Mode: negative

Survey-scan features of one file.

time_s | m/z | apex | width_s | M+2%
205 | 479.043 | 2.3e2 | 3 | -
205 | 545.971 | 1.6e2 | 4 | -
205 | 917.092 | 9.6e1 | 3 | -
205 | 259.018 | 5.4e1 | 4 | -
205 | 451.049 | 2.5e2 | 5 | 12
206 | 445.045 | 3.4e1 | 4 | -
207 | 223.060 | 2.7e2 | 3 | -
207 | 537.196 | 1.0e2 | 3 | -
207 | 224.066 | 3.7e1 | 2 | -
209 | 551.176 | 4.9e1 | 5 | -
210 | 160.039 | 6.1e1 | 4 | -
213 | 446.114 | 6.6e1 | 3 | -
214 | 755.202 | 1.1e2 | 3 | -
216 | 549.256 | 5.0e1 | 2 | -
221 | 683.257 | 6.0e1 | 4 | -
221 | 447.050 | 4.4e1 | 6 | -
222 | 508.093 | 1.0e2 | 3 | -
224 | 771.196 | 2.4e2 | 3 | -
225 | 739.204 | 1.3e3 | 3 | -
225 | 838.127 | 7.2e1 | 3 | -
225 | 1133.301 | 6.5e1 | 3 | -
226 | 137.009 | 4.7e1 | 31 | -
228 | 450.058 | 8.5e1 | 3 | -
228 | 365.144 | 4.3e1 | 4 | -
230 | 265.072 | 2.0e2 | 4 | -
230 | 822.147 | 5.6e1 | 4 | -
230 | 386.111 | 1.4e3 | 4 | -
230 | 205.043 | 1.3e3 | 3 | -
230 | 223.056 | 1.1e3 | 3 | -
230 | 824.143 | 7.5e2 | 3 | 15
230 | 247.059 | 5.7e2 | 4 | -
230 | 1210.270 | 4.1e2 | 3 | 42
230 | 871.156 | 3.4e2 | 3 | 43
230 | 387.121 | 3.1e2 | 3 | 11
230 | 771.227 | 3.0e2 | 2 | -
230 | 531.040 | 2.6e2 | 4 | -
230 | 224.065 | 1.7e2 | 4 | -
230 | 325.094 | 1.6e2 | 4 | -
230 | 769.216 | 1.3e2 | 4 | -
230 | 795.196 | 1.0e2 | 2 | -
230 | 248.065 | 1.0e2 | 3 | -
230 | 607.164 | 9.5e1 | 3 | -
230 | 295.083 | 8.4e1 | 5 | -
230 | 221.080 | 8.2e1 | 5 | -
230 | 421.091 | 6.6e1 | 3 | -
230 | 427.104 | 6.4e1 | 3 | -
230 | 1181.310 | 4.7e1 | 4 | -
230 | 1597.423 | 4.7e1 | 3 | -
230 | 367.102 | 4.6e1 | 3 | -
230 | 793.224 | 4.3e1 | 3 | -
230 | 1209.271 | 3.8e1 | 2 | -
231 | 530.034 | 3.7e2 | 5 | -
231 | 190.024 | 3.5e2 | 3 | -
231 | 206.055 | 2.8e2 | 4 | -
231 | 551.176 | 2.3e2 | 5 | -
231 | 164.047 | 2.2e2 | 4 | -
231 | 501.082 | 1.1e2 | 3 | -
231 | 473.087 | 9.0e1 | 4 | -
231 | 860.122 | 6.5e1 | 4 | -
231 | 116.928 | 4.4e1 | 18 | -
231 | 191.031 | 4.2e1 | 4 | -
232 | 431.192 | 1.0e2 | 3 | -
232 | 581.182 | 7.4e1 | 4 | -
233 | 232.072 | 1.4e2 | 2 | -
234 | 231.062 | 8.6e2 | 2 | -
234 | 233.067 | 8.3e1 | 3 | -
235 | 479.059 | 5.9e2 | 4 | -
235 | 575.978 | 1.3e2 | 3 | -
236 | 477.049 | 3.1e3 | 2 | -
236 | 481.057 | 3.4e2 | 4 | 14
236 | 509.054 | 1.7e2 | 4 | -
236 | 493.057 | 1.1e2 | 4 | -
236 | 478.063 | 6.4e2 | 3 | -
237 | 506.116 | 4.2e2 | 3 | -
237 | 508.115 | 9.4e1 | 4 | -
237 | 650.099 | 7.0e1 | 3 | -
237 | 551.175 | 1.8e2 | 3 | -
237 | 390.128 | 8.6e1 | 3 | -
238 | 341.104 | 6.5e1 | 5 | -
238 | 577.155 | 5.8e1 | 3 | -
238 | 455.078 | 6.0e1 | 3 | -
238 | 439.036 | 5.2e1 | 4 | -
239 | 386.118 | 5.2e2 | 3 | -
239 | 205.047 | 5.1e2 | 5 | -
239 | 484.029 | 2.3e2 | 3 | -
239 | 247.061 | 2.1e2 | 3 | -
239 | 825.149 | 1.7e2 | 2 | -
239 | 190.026 | 1.0e2 | 3 | -
239 | 485.038 | 9.0e1 | 2 | -
239 | 164.050 | 7.5e1 | 3 | -
239 | 265.072 | 7.2e1 | 3 | -
239 | 206.054 | 7.1e1 | 3 | -
239 | 325.092 | 6.4e1 | 4 | -
239 | 771.235 | 3.3e1 | 3 | -
239 | 755.198 | 1.6e3 | 3 | 11
239 | 223.061 | 3.9e2 | 5 | -
239 | 519.190 | 8.0e1 | 5 | -
239 | 610.151 | 3.5e1 | 3 | -
240 | 519.180 | 9.4e1 | 3 | -
240 | 769.218 | 3.5e1 | 5 | -
